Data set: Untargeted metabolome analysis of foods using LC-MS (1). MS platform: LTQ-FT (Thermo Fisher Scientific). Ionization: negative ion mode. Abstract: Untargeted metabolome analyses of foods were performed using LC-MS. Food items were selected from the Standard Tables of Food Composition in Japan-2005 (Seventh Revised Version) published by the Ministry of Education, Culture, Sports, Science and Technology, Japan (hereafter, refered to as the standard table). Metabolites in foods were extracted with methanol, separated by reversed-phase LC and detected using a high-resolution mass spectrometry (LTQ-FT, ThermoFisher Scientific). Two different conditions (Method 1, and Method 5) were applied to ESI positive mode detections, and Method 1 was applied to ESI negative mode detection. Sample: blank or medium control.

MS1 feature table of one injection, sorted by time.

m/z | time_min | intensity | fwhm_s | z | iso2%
846.391 | 90.35 | 5.0e2 | 19 | - | -
197.191 | 90.40 | 8.9e2 | 56 | - | -
253.254 | 90.40 | 8.7e2 | 22 | - | -
394.597 | 90.45 | 1.7e3 | 21 | - | -
527.076 | 90.45 | 1.0e3 | 126 | - | -
818.485 | 90.49 | 2.0e3 | 26 | - | -
394.603 | 90.49 | 1.8e3 | 46 | - | -
1118.886 | 90.49 | 1.7e3 | 53 | - | -
519.590 | 90.49 | 1.7e3 | 130 | - | -
789.197 | 90.49 | 1.6e3 | 24 | - | -
957.136 | 90.49 | 1.4e3 | 65 | - | -
460.371 | 90.49 | 1.2e3 | 35 | - | -
558.586 | 90.49 | 1.1e3 | 53 | - | -
449.382 | 90.49 | 1.0e3 | 155 | - | -
868.466 | 90.49 | 9.8e2 | 51 | - | -
1381.022 | 90.54 | 1.5e3 | 13 | - | -
449.944 | 90.54 | 1.3e3 | 81 | - | -
844.094 | 90.54 | 1.2e3 | 112 | - | -
788.474 | 90.54 | 1.1e3 | 21 | - | -
747.872 | 90.54 | 1.0e3 | 37 | - | -
670.716 | 90.54 | 9.6e2 | 27 | - | -
1110.188 | 90.58 | 1.9e3 | 13 | - | -
560.170 | 90.58 | 1.8e3 | 37 | - | -
518.093 | 90.58 | 1.8e3 | 54 | - | -
480.815 | 90.58 | 1.7e3 | 37 | - | -
424.946 | 90.58 | 1.7e3 | 21 | - | -
514.164 | 90.58 | 1.6e3 | 53 | - | -
481.781 | 90.58 | 1.5e3 | 27 | - | -
638.074 | 90.58 | 1.4e3 | 11 | - | -
520.341 | 90.58 | 1.4e3 | 87 | - | -
559.890 | 90.58 | 1.4e3 | 95 | - | -
565.114 | 90.58 | 1.2e3 | 18 | - | -
516.729 | 90.58 | 1.1e3 | 43 | - | -
1088.759 | 90.58 | 6.4e2 | 13 | - | -
1125.735 | 90.58 | 5.6e2 | 19 | - | -
846.455 | 90.62 | 1.6e3 | 27 | - | -
804.468 | 90.62 | 1.5e3 | 32 | - | -
790.490 | 90.62 | 1.1e3 | 37 | - | -
492.127 | 90.67 | 2.1e3 | 40 | - | -
690.567 | 90.67 | 2.0e3 | 32 | - | -
552.452 | 90.67 | 1.4e3 | 38 | - | -
789.214 | 90.67 | 1.4e3 | 24 | - | -
832.413 | 90.67 | 1.2e3 | 30 | - | -
520.090 | 90.67 | 1.1e3 | 115 | - | -
554.135 | 90.67 | 9.7e2 | 46 | - | -
830.417 | 90.71 | 2.0e3 | 21 | - | -
1348.942 | 90.71 | 2.0e3 | 43 | - | -
1354.019 | 90.71 | 2.0e3 | 53 | - | -
1343.904 | 90.71 | 1.9e3 | 21 | - | -
490.130 | 90.71 | 1.8e3 | 32 | - | -
794.440 | 90.71 | 1.4e3 | 40 | - | -
520.969 | 90.71 | 1.1e3 | 76 | - | -
845.462 | 90.75 | 1.7e3 | 53 | - | -
564.280 | 90.75 | 1.2e3 | 79 | - | -
854.452 | 90.75 | 1.1e3 | 35 | - | -
408.267 | 90.75 | 1.0e3 | 8 | - | -
570.162 | 90.75 | 8.6e2 | 32 | - | -
500.122 | 90.75 | 8.4e2 | 40 | - | -
846.412 | 90.75 | 8.3e2 | 32 | - | -
424.972 | 90.80 | 1.4e3 | 21 | - | -
394.616 | 90.80 | 1.2e3 | 33 | - | -
454.153 | 90.80 | 1.0e3 | 45 | - | -
812.407 | 90.80 | 8.3e2 | 27 | - | -
273.207 | 90.84 | 8.4e2 | 27 | - | -
127.332 | 90.84 | 7.9e2 | 24 | - | -
542.204 | 90.84 | 5.7e2 | 24 | - | -
562.516 | 90.89 | 2.0e3 | 76 | - | -
798.427 | 90.89 | 1.8e3 | 19 | - | -
611.610 | 90.89 | 1.5e3 | 73 | - | -
800.424 | 90.89 | 1.1e3 | 24 | - | -
795.444 | 90.89 | 1.0e3 | 13 | - | -
790.455 | 90.89 | 7.8e2 | 30 | - | -
532.131 | 90.93 | 1.8e3 | 52 | - | -
816.438 | 90.93 | 1.7e3 | 11 | - | -
876.385 | 90.93 | 1.0e3 | 44 | - | -
450.790 | 90.93 | 8.0e2 | 22 | - | -
804.433 | 90.93 | 6.7e2 | 19 | - | -
255.197 | 90.98 | 1.7e3 | 35 | - | -
408.269 | 90.98 | 8.4e2 | 19 | - | -
358.250 | 91.02 | 1.0e3 | 27 | - | -
443.242 | 91.02 | 9.1e2 | 33 | - | -
197.191 | 91.02 | 8.0e2 | 49 | - | -
552.461 | 91.07 | 9.2e2 | 11 | - | -
339.200 | 91.12 | 1.1e3 | 33 | - | -
424.984 | 91.12 | 6.9e2 | 30 | - | -
269.212 | 91.12 | 6.6e2 | 50 | - | -
840.408 | 91.12 | 6.2e2 | 24 | - | -
243.197 | 91.12 | 4.8e2 | 36 | - | -
1088.797 | 91.16 | 1.4e3 | 14 | - | -
862.408 | 91.16 | 1.1e3 | 33 | - | -
551.142 | 91.16 | 9.6e2 | 14 | - | -
596.110 | 91.16 | 9.4e2 | 33 | - | -
341.215 | 91.16 | 8.6e2 | 25 | - | -
163.860 | 91.16 | 5.2e2 | 22 | - | -
833.417 | 91.16 | 4.8e2 | 33 | - | -
613.851 | 91.21 | 1.5e3 | 35 | - | -
894.399 | 91.21 | 8.4e2 | 22 | - | -
963.545 | 91.21 | 8.3e2 | 68 | - | -
394.621 | 91.21 | 8.0e2 | 19 | - | -
502.242 | 91.21 | 7.5e2 | 14 | - | -
1348.941 | 91.25 | 1.7e3 | 25 | - | -
620.145 | 91.25 | 7.8e2 | 98 | - | -
435.242 | 91.25 | 6.3e2 | 31 | - | -
1110.241 | 91.30 | 1.1e3 | 31 | - | -
375.257 | 91.30 | 9.8e2 | 47 | - | -
385.205 | 91.30 | 6.5e2 | 28 | - | -
486.124 | 91.30 | 5.7e2 | 25 | - | -
407.283 | 91.34 | 1.1e3 | 42 | - | -
311.168 | 91.34 | 9.8e2 | 47 | - | -
1381.061 | 91.34 | 9.2e2 | 17 | - | -
431.241 | 91.34 | 6.8e2 | 31 | - | -
315.254 | 91.39 | 8.4e2 | 44 | - | -
460.375 | 91.39 | 6.1e2 | 17 | - | -
445.221 | 91.44 | 8.5e2 | 11 | - | -
403.216 | 91.44 | 7.1e2 | 22 | - | -
253.253 | 91.44 | 5.1e2 | 11 | - | -
804.470 | 91.44 | 4.7e2 | 20 | - | -
360.265 | 91.48 | 1.6e3 | 42 | - | -
295.228 | 91.48 | 7.7e2 | 39 | - | -
516.730 | 91.48 | 5.1e2 | 23 | - | -
341.252 | 91.53 | 1.5e3 | 51 | - | -
211.206 | 91.53 | 9.7e2 | 58 | - | -
520.968 | 91.53 | 7.4e2 | 49 | - | -
430.973 | 91.53 | 6.5e2 | 40 | - | -
355.231 | 91.53 | 5.0e2 | 26 | - | -
397.255 | 91.58 | 1.3e3 | 75 | - | -
285.029 | 91.58 | 6.8e2 | 31 | - | -
329.233 | 91.63 | 1.3e3 | 45 | - | -
331.249 | 91.63 | 9.4e2 | 23 | - | -
389.236 | 91.67 | 1.1e3 | 53 | - | -
340.239 | 91.67 | 9.3e2 | 45 | - | -
421.245 | 91.67 | 8.0e2 | 34 | - | -
564.279 | 91.67 | 6.7e2 | 61 | - | -
524.115 | 91.67 | 6.1e2 | 20 | - | -
477.210 | 91.67 | 5.7e2 | 49 | - | -
403.252 | 91.72 | 1.3e3 | 37 | - | -
341.216 | 91.72 | 7.2e2 | 29 | - | -
454.273 | 91.72 | 5.3e2 | 28 | - | -
394.599 | 91.77 | 1.1e3 | 37 | - | -
253.254 | 91.77 | 7.7e2 | 32 | - | -
251.238 | 91.77 | 7.6e2 | 17 | - | -
502.215 | 91.77 | 7.4e2 | 54 | - | -
357.210 | 91.82 | 7.2e2 | 64 | - | -
409.262 | 91.82 | 6.0e2 | 11 | - | -
920.732 | 91.82 | 5.7e2 | 37 | - | -
311.223 | 91.87 | 1.6e3 | 48 | 1 | -
424.954 | 91.87 | 1.1e3 | 63 | - | -
1110.259 | 91.87 | 8.9e2 | 23 | - | -
565.609 | 91.87 | 7.1e2 | 40 | - | -
300.262 | 91.87 | 6.5e2 | 43 | - | -
361.278 | 91.87 | 5.7e2 | 66 | - | -
454.274 | 91.87 | 5.1e2 | 14 | - | -
367.195 | 91.87 | 4.6e2 | 38 | - | -
602.171 | 91.91 | 7.4e2 | 12 | - | -
450.789 | 91.91 | 6.1e2 | 38 | - | -
854.489 | 91.96 | 1.9e3 | 14 | - | -
552.138 | 91.96 | 1.6e3 | 12 | - | -
570.199 | 91.96 | 1.5e3 | 14 | - | -
804.506 | 91.96 | 1.4e3 | 14 | 1 | -
830.418 | 91.96 | 1.3e3 | 17 | - | -
620.182 | 91.96 | 1.3e3 | 12 | - | -
532.130 | 91.96 | 1.2e3 | 17 | - | -
552.440 | 91.96 | 1.0e3 | 63 | - | -
794.477 | 91.96 | 9.5e2 | 14 | - | -
358.250 | 91.96 | 9.2e2 | 66 | - | -
524.117 | 91.96 | 9.1e2 | 12 | - | -
876.387 | 91.96 | 8.8e2 | 20 | - | -
538.096 | 91.96 | 7.5e2 | 35 | - | -
804.469 | 91.96 | 7.1e2 | 14 | - | -
602.135 | 91.96 | 6.8e2 | 12 | - | -
373.045 | 91.96 | 6.8e2 | 20 | - | -
285.029 | 91.96 | 6.0e2 | 32 | - | -
513.238 | 91.96 | 5.6e2 | 52 | - | -
408.269 | 92.01 | 1.0e3 | 62 | - | -
1381.042 | 92.01 | 9.2e2 | 41 | - | -
920.717 | 92.01 | 6.8e2 | 41 | - | -
570.086 | 92.01 | 6.0e2 | 20 | - | -
1065.995 | 92.01 | 5.5e2 | 44 | - | -
846.409 | 92.01 | 5.5e2 | 26 | - | -
689.502 | 92.01 | 5.0e2 | 44 | - | -
443.224 | 92.06 | 2.1e3 | 65 | - | -
649.089 | 92.06 | 1.4e3 | 20 | 1 | 65
1381.057 | 92.06 | 8.1e2 | 35 | - | -
707.513 | 92.06 | 5.0e2 | 18 | - | -
255.197 | 92.11 | 1.4e3 | 75 | - | -
311.223 | 92.11 | 1.4e3 | 72 | - | -
613.811 | 92.11 | 1.3e3 | 43 | - | -
314.242 | 92.11 | 1.0e3 | 71 | - | -
789.185 | 92.11 | 8.2e2 | 52 | - | -
552.432 | 92.11 | 7.7e2 | 15 | - | -
343.231 | 92.15 | 1.2e3 | 91 | - | -
447.296 | 92.15 | 6.0e2 | 63 | - | -
424.948 | 92.15 | 5.6e2 | 32 | - | -
516.729 | 92.15 | 5.0e2 | 18 | - | -
273.207 | 92.20 | 1.7e3 | 44 | - | -
340.239 | 92.20 | 1.2e3 | 94 | - | -
227.165 | 92.20 | 6.2e2 | 84 | - | -
419.265 | 92.20 | 4.5e2 | 21 | - | -
325.184 | 92.25 | 9.0e2 | 18 | - | -
649.471 | 92.25 | 5.2e2 | 29 | - | -
1266.993 | 92.25 | 4.6e2 | 35 | - | -
457.203 | 92.30 | 1.3e3 | 61 | - | -
329.252 | 92.30 | 7.2e2 | 115 | - | -
385.205 | 92.30 | 5.7e2 | 55 | - | -
638.069 | 92.30 | 5.5e2 | 18 | - | -
463.231 | 92.30 | 5.4e2 | 29 | - | -
429.245 | 92.35 | 1.9e3 | 183 | - | -
211.207 | 92.35 | 1.3e3 | 41 | - | -
421.263 | 92.35 | 9.6e2 | 77 | - | -
344.271 | 92.35 | 7.3e2 | 66 | - | -
413.231 | 92.35 | 6.9e2 | 72 | - | -
477.211 | 92.35 | 6.8e2 | 37 | - | -
405.286 | 92.35 | 5.0e2 | 55 | - | -
329.233 | 92.40 | 1.3e3 | 66 | - | -
613.830 | 92.40 | 1.3e3 | 43 | - | -
394.601 | 92.40 | 8.4e2 | 111 | - | -
311.169 | 92.40 | 7.8e2 | 98 | - | -
454.275 | 92.40 | 6.9e2 | 32 | - | -
354.219 | 92.40 | 4.8e2 | 63 | - | -
443.224 | 92.45 | 2.0e3 | 63 | - | -
619.497 | 92.45 | 7.6e2 | 34 | - | -
597.313 | 92.45 | 4.6e2 | 41 | - | -
408.268 | 92.50 | 1.2e3 | 26 | - | -
267.233 | 92.50 | 1.1e3 | 117 | - | -
269.212 | 92.50 | 9.9e2 | 20 | - | -
633.477 | 92.50 | 9.2e2 | 29 | - | -
799.533 | 92.50 | 8.4e2 | 26 | - | -
225.062 | 92.50 | 6.4e2 | 32 | - | -
273.207 | 92.54 | 1.7e3 | 17 | - | -
475.232 | 92.54 | 6.7e2 | 29 | - | -
394.592 | 92.54 | 6.6e2 | 55 | - | -
394.596 | 92.54 | 4.7e2 | 43 | - | -
421.263 | 92.59 | 8.5e2 | 79 | - | -
435.242 | 92.59 | 7.6e2 | 77 | - | -
1365.979 | 92.59 | 7.3e2 | 55 | - | -
565.612 | 92.59 | 6.2e2 | 28 | - | -
127.332 | 92.59 | 5.1e2 | 23 | - | -
435.224 | 92.59 | 5.0e2 | 40 | - | -
665.485 | 92.59 | 4.6e2 | 40 | - | -
786.444 | 92.64 | 1.5e3 | 17 | - | -
550.141 | 92.64 | 1.4e3 | 17 | - | -
1348.941 | 92.64 | 1.4e3 | 58 | - | -
269.212 | 92.64 | 1.1e3 | 23 | - | -
520.091 | 92.64 | 7.1e2 | 58 | - | -
855.491 | 92.69 | 4.7e2 | 14 | - | -
489.193 | 92.73 | 9.6e2 | 20 | - | -
552.442 | 92.73 | 9.5e2 | 40 | - | -
430.973 | 92.73 | 6.3e2 | 37 | - | -
285.029 | 92.78 | 1.1e3 | 29 | - | -
1381.082 | 92.78 | 9.1e2 | 40 | - | -
552.451 | 92.78 | 8.7e2 | 49 | - | -
325.257 | 92.78 | 7.9e2 | 48 | - | -
517.596 | 92.78 | 6.7e2 | 28 | - | -
421.227 | 92.78 | 4.9e2 | 37 | - | -
241.181 | 92.78 | 4.7e2 | 103 | - | -
691.518 | 92.82 | 7.6e2 | 114 | - | -
373.045 | 92.82 | 7.4e2 | 28 | - | -
225.223 | 92.82 | 6.4e2 | 26 | - | -
723.508 | 92.82 | 5.5e2 | 49 | - | -
347.244 | 92.87 | 1.1e3 | 43 | - | -
358.250 | 92.87 | 9.0e2 | 17 | - | -
1110.313 | 92.87 | 8.6e2 | 29 | - | -
425.213 | 92.87 | 6.7e2 | 31 | - | -
752.565 | 92.87 | 6.3e2 | 86 | - | -
502.235 | 92.87 | 4.9e2 | 23 | - | -
468.234 | 92.92 | 5.6e2 | 17 | - | -
355.231 | 92.92 | 5.3e2 | 61 | - | -
501.016 | 92.92 | 5.1e2 | 14 | - | -
353.215 | 92.97 | 2.0e3 | 160 | - | -
424.971 | 92.97 | 7.6e2 | 25 | - | -
394.612 | 92.97 | 6.9e2 | 28 | - | -
225.222 | 92.97 | 6.8e2 | 23 | - | -
399.252 | 92.97 | 6.1e2 | 109 | - | -
253.217 | 92.97 | 5.5e2 | 28 | - | -
329.234 | 93.02 | 1.4e3 | 51 | - | -
507.222 | 93.02 | 5.3e2 | 20 | - | -
337.133 | 93.02 | 4.8e2 | 60 | - | -
331.249 | 93.07 | 1.7e3 | 120 | - | -
251.071 | 93.07 | 6.9e2 | 34 | - | -
737.488 | 93.07 | 4.8e2 | 20 | - | -
573.323 | 93.11 | 9.3e2 | 29 | - | -
232.925 | 93.11 | 5.7e2 | 17 | - | -
251.238 | 93.16 | 1.7e3 | 126 | - | -
408.268 | 93.16 | 1.3e3 | 28 | - | -
300.262 | 93.16 | 7.8e2 | 48 | - | -
690.571 | 93.16 | 7.6e2 | 31 | - | -
532.130 | 93.21 | 1.6e3 | 28 | - | -
552.451 | 93.21 | 1.0e3 | 26 | - | -
522.120 | 93.21 | 8.5e2 | 42 | - | -
848.429 | 93.21 | 8.5e2 | 17 | - | -
448.542 | 93.21 | 8.3e2 | 132 | - | -
690.532 | 93.21 | 6.7e2 | 19 | - | -
492.127 | 93.26 | 2.2e3 | 14 | - | -
816.438 | 93.26 | 1.8e3 | 11 | 1 | 58
798.428 | 93.26 | 1.7e3 | 14 | - | -
560.170 | 93.26 | 1.7e3 | 17 | - | -
613.820 | 93.26 | 1.6e3 | 37 | - | -
514.164 | 93.26 | 1.3e3 | 14 | - | -
826.430 | 93.26 | 1.2e3 | 11 | - | -
862.406 | 93.26 | 1.2e3 | 16 | - | -
570.162 | 93.26 | 1.2e3 | 19 | - | -
1381.055 | 93.26 | 1.1e3 | 57 | - | -
574.175 | 93.26 | 1.0e3 | 19 | - | -
854.452 | 93.26 | 1.0e3 | 14 | - | -
876.387 | 93.26 | 1.0e3 | 22 | - | -
864.403 | 93.26 | 9.8e2 | 11 | - | -
620.145 | 93.26 | 8.3e2 | 14 | - | -
747.872 | 93.26 | 7.7e2 | 62 | - | -
560.180 | 93.26 | 6.9e2 | 37 | - | -
790.455 | 93.26 | 6.7e2 | 19 | - | -
513.238 | 93.26 | 6.3e2 | 19 | - | -
638.068 | 93.26 | 6.0e2 | 19 | - | -
490.130 | 93.30 | 1.9e3 | 16 | - | -
804.468 | 93.30 | 1.7e3 | 14 | - | -
780.462 | 93.30 | 1.5e3 | 17 | - | -
394.606 | 93.30 | 1.4e3 | 77 | - | -
602.170 | 93.30 | 1.4e3 | 19 | - | -
790.490 | 93.30 | 1.3e3 | 14 | - | -
794.441 | 93.30 | 1.1e3 | 14 | - | -
670.716 | 93.30 | 9.7e2 | 114 | - | -
520.090 | 93.30 | 9.2e2 | 19 | - | -
450.226 | 93.30 | 8.8e2 | 39 | - | -
517.596 | 93.30 | 8.0e2 | 57 | - | -
596.110 | 93.30 | 8.0e2 | 25 | - | -
565.612 | 93.30 | 7.7e2 | 43 | - | -
570.103 | 93.30 | 4.6e2 | 16 | - | -
789.194 | 93.34 | 1.2e3 | 42 | - | -
325.184 | 93.39 | 1.0e3 | 34 | - | -
690.519 | 93.39 | 1.0e3 | 20 | - | -
424.955 | 93.44 | 9.7e2 | 48 | - | -
225.062 | 93.44 | 5.1e2 | 54 | - | -
576.973 | 93.48 | 9.3e2 | 40 | - | -
373.278 | 93.48 | 5.5e2 | 68 | - | -
163.863 | 93.48 | 4.7e2 | 23 | - | -
315.254 | 93.53 | 1.7e3 | 135 | 1 | -
431.242 | 93.53 | 1.0e3 | 23 | - | -
373.045 | 93.53 | 7.5e2 | 20 | - | -
460.370 | 93.53 | 6.5e2 | 120 | - | -
329.233 | 93.58 | 1.6e3 | 17 | - | -
676.108 | 93.58 | 1.3e3 | 17 | 1 | -
408.268 | 93.58 | 9.9e2 | 26 | - | -
341.215 | 93.58 | 7.5e2 | 14 | - | -
463.274 | 93.58 | 7.3e2 | 52 | - | -
313.079 | 93.58 | 7.1e2 | 20 | - | -
521.201 | 93.58 | 5.4e2 | 20 | - | -
492.970 | 93.63 | 7.8e2 | 31 | - | -
454.274 | 93.63 | 7.6e2 | 42 | - | -
354.219 | 93.63 | 6.0e2 | 29 | - | -
597.313 | 93.63 | 5.9e2 | 43 | - | -
786.445 | 93.68 | 1.9e3 | 12 | - | -
690.546 | 93.68 | 1.5e3 | 31 | - | -
550.142 | 93.68 | 1.5e3 | 12 | - | -
620.181 | 93.68 | 1.2e3 | 12 | - | -
502.215 | 93.68 | 7.0e2 | 37 | - | -
602.134 | 93.68 | 6.6e2 | 37 | - | -
463.232 | 93.68 | 5.3e2 | 14 | - | -
709.540 | 93.68 | 5.2e2 | 49 | - | -
520.091 | 93.72 | 6.1e2 | 23 | - | -
232.925 | 93.72 | 5.9e2 | 37 | - | -
241.181 | 93.72 | 5.4e2 | 86 | - | -
257.212 | 93.72 | 5.0e2 | 26 | - | -
251.071 | 93.77 | 8.9e2 | 54 | - | -
285.243 | 93.82 | 1.4e3 | 48 | - | -
340.239 | 93.82 | 1.0e3 | 60 | - | -
358.250 | 93.82 | 9.0e2 | 51 | - | -
475.231 | 93.82 | 6.4e2 | 60 | - | -
690.534 | 93.87 | 1.3e3 | 29 | - | -
613.811 | 93.87 | 1.2e3 | 37 | - | -
394.593 | 93.87 | 1.0e3 | 18 | - | -
424.946 | 93.87 | 9.1e2 | 26 | - | -
460.356 | 93.87 | 6.8e2 | 23 | - | -
447.297 | 93.87 | 6.7e2 | 46 | - | -
737.506 | 93.87 | 6.3e2 | 20 | - | -
920.708 | 93.87 | 5.8e2 | 20 | - | -
419.266 | 93.87 | 5.3e2 | 17 | - | -
413.231 | 93.87 | 4.6e2 | 15 | - | -
467.232 | 93.92 | 2.1e3 | 91 | - | -
344.271 | 93.92 | 7.1e2 | 51 | - | -
454.273 | 93.92 | 5.0e2 | 20 | - | -
611.471 | 93.92 | 4.9e2 | 80 | - | -
253.254 | 93.97 | 9.5e2 | 120 | - | -
347.244 | 93.97 | 7.3e2 | 37 | - | -
315.254 | 94.02 | 1.7e3 | 34 | - | -
329.233 | 94.02 | 1.6e3 | 57 | - | -
375.257 | 94.02 | 1.0e3 | 102 | - | -
502.221 | 94.02 | 6.2e2 | 28 | - | -
737.487 | 94.02 | 5.8e2 | 23 | - | -
489.193 | 94.02 | 5.2e2 | 49 | - | -
397.255 | 94.06 | 1.4e3 | 122 | - | -
253.217 | 94.06 | 6.1e2 | 43 | - | -
225.222 | 94.06 | 5.8e2 | 66 | - | -
817.442 | 94.16 | 1.7e3 | 8 | - | -
833.416 | 94.16 | 1.4e3 | 66 | - | -
872.415 | 94.16 | 1.0e3 | 14 | - | -
826.430 | 94.16 | 1.0e3 | 20 | - | -
524.117 | 94.16 | 8.6e2 | 37 | - | -
537.578 | 94.16 | 8.2e2 | 31 | - | -
454.274 | 94.16 | 7.3e2 | 56 | - | -
460.369 | 94.20 | 1.0e3 | 22 | - | -
633.513 | 94.20 | 8.2e2 | 114 | - | -
